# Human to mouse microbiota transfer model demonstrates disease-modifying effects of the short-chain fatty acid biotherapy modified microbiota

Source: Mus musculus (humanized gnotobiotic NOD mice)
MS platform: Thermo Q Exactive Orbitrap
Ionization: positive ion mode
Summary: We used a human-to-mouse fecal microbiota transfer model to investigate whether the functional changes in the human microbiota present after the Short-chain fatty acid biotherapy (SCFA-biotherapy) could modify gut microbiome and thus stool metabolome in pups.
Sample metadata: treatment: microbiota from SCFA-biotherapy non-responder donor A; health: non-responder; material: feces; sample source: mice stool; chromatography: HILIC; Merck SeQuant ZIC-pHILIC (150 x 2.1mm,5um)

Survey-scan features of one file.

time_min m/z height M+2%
6.15 291.1338 1.2e6 -
6.16 172.0972 2.9e6 -
6.16 253.1183 2.2e6 -
6.16 284.1491 1.8e6 -
6.16 307.1296 1.6e6 -
6.18 244.1185 3.4e6 -
6.18 235.0605 3.0e6 -
6.18 194.0818 2.5e6 -
6.18 309.1438 2.2e6 -
6.18 264.0867 1.7e6 -
6.18 417.2017 1.5e6 -
6.18 100.0825 1.3e6 -
6.18 199.0607 1.3e6 -
6.18 215.1394 1.2e6 -
6.19 183.0657 1.8e6 -
6.19 277.1184 1.6e6 -
6.19 285.1567 1.4e6 -
6.19 345.1174 1.4e6 -
6.21 270.0976 4.9e6 -
6.21 200.0923 4.6e6 -
6.21 338.1606 2.6e6 -
6.21 228.0871 1.9e6 -
6.21 180.0659 1.9e6 -
6.21 248.1031 1.4e6 -
6.22 228.1235 3.3e6 -
6.22 340.1383 3.2e6 -
6.22 353.1419 2.0e6 -
6.22 169.0975 1.8e6 -
6.22 334.1654 1.7e6 -
6.22 330.1549 1.6e6 -
6.24 224.1034 5.6e6 -
6.24 286.1417 2.0e6 -
6.24 313.1116 1.3e6 -
6.24 141.1137 1.2e6 -
6.25 281.0918 4.7e6 -
6.25 273.0857 3.5e6 -
6.25 220.1184 2.1e6 -
6.25 260.1281 1.4e6 -
6.25 213.0757 1.3e6 -
6.27 242.1026 3.1e6 -
6.27 248.1140 2.0e6 -
6.27 256.1300 1.2e6 -
6.28 271.0619 3.8e6 -
6.28 271.1293 2.7e6 -
6.28 211.1081 2.2e6 -
6.28 100.0871 1.9e6 -
6.28 100.0645 1.9e6 -
6.28 216.0871 1.4e6 -
6.28 374.1436 1.4e6 -
6.28 329.1348 1.3e6 -
6.30 296.1485 2.5e6 -
6.30 190.0504 1.4e6 -
6.30 128.0708 1.3e6 -
6.30 217.0716 1.2e6 -
6.31 243.0869 6.0e6 -
6.33 124.0589 1.3e6 -
6.36 301.1035 1.9e6 -
6.36 130.0865 1.8e6 -
6.36 255.0656 1.5e6 -
6.36 322.1439 1.4e6 -
6.36 207.0657 1.3e6 -
6.38 254.1027 5.7e6 -
6.38 234.0768 1.8e6 -
6.38 276.1081 1.3e6 -
6.39 329.1708 1.2e6 -
6.39 226.0821 1.2e6 -
6.41 260.1132 2.8e6 -
6.41 368.1328 2.2e6 -
6.41 176.0922 1.2e6 -
6.42 256.1183 5.5e6 -
6.42 279.1348 4.4e6 -
6.42 294.1325 3.8e6 -
6.42 265.1184 3.3e6 -
6.42 224.0921 3.2e6 -
6.42 240.0694 3.1e6 -
6.42 252.0869 2.9e6 -
6.42 242.1142 2.4e6 -
6.42 303.1342 2.1e6 -
6.42 229.1438 2.1e6 -
6.42 246.1239 1.8e6 -
6.42 335.1252 1.6e6 -
6.42 307.1663 1.3e6 -
6.42 239.0554 1.3e6 -
6.42 344.1701 1.3e6 -
6.44 355.1866 3.6e6 -
6.44 210.0766 2.6e6 -
6.44 358.1492 1.4e6 -
6.44 331.1295 1.4e6 -
6.45 239.1396 3.6e6 -
6.45 257.1500 2.1e6 -
6.45 249.1261 1.9e6 -
6.45 325.1398 1.5e6 -
6.45 268.1299 1.2e6 -
6.45 541.2658 1.2e6 -
6.47 196.0974 4.5e6 -
6.47 269.1131 3.8e6 -
6.47 298.1279 3.8e6 -
6.47 188.1288 2.9e6 -
6.47 241.1180 2.5e6 -
6.47 190.1079 2.1e6 -
